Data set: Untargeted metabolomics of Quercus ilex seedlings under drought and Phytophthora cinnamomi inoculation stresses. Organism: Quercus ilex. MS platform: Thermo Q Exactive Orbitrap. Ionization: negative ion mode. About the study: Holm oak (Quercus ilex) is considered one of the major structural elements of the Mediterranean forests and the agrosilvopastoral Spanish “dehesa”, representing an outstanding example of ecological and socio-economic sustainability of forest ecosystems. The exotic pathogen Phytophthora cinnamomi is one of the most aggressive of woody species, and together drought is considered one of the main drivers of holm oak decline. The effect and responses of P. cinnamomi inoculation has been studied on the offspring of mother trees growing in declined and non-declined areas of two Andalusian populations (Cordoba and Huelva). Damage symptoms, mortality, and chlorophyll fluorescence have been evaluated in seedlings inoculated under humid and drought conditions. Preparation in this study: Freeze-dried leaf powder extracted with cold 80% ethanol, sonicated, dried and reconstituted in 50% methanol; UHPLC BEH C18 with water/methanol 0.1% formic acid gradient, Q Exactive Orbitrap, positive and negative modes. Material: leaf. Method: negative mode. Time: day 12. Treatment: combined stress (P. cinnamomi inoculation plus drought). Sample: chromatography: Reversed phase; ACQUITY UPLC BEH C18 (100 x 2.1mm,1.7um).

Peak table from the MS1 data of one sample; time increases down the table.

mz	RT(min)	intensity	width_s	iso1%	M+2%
117.929	9.18	2.3e6	12	-	-
349.215	9.18	1.2e6	2	-	-
118.927	9.18	6.4e5	27	-	-
269.122	9.19	2.8e6	4	14	-
763.388	9.23	1.7e6	3	-	-
825.464	9.25	2.8e6	4	47	-
893.451	9.25	8.2e5	3	53	-
239.067	9.26	1.2e6	3	-	-
575.307	9.26	1.2e6	4	28	-
311.223	9.27	5.9e5	6	-	-
669.407	9.27	5.2e5	3	-	-
233.155	9.29	2.0e6	3	15	-
391.306	9.31	1.8e6	4	28	-
98.939	9.31	1.0e6	74	-	-
112.982	9.33	2.9e6	19	-	-
99.926	9.33	1.1e6	24	-	-
132.923	9.34	6.9e5	257	-	-
257.212	9.36	6.3e5	3	-	-
387.286	9.37	9.9e5	3	-	-
561.292	9.38	2.7e6	13	31	7
679.406	9.38	1.6e6	3	41	-
747.394	9.38	6.2e5	3	-	-
112.418	9.38	6.1e5	8	-	-
629.279	9.38	5.1e5	14	39	-
533.348	9.40	2.7e6	3	-	-
487.343	9.40	2.6e6	3	33	-
555.330	9.40	1.0e6	3	-	-
113.558	9.40	6.2e5	6	-	-
341.269	9.40	4.5e5	9	-	-
117.929	9.41	2.3e6	7	-	-
113.556	9.42	8.7e5	7	-	-
112.419	9.42	8.6e5	5	-	-
311.223	9.42	4.4e5	5	-	-
893.451	9.44	1.4e6	3	-	-
389.291	9.44	4.7e5	4	-	-
112.982	9.45	2.7e6	15	-	-
78.959	9.48	1.6e6	15	-	-
117.929	9.49	2.2e6	6	-	-
283.137	9.49	1.7e6	7	19	-
413.254	9.49	1.6e6	3	19	-
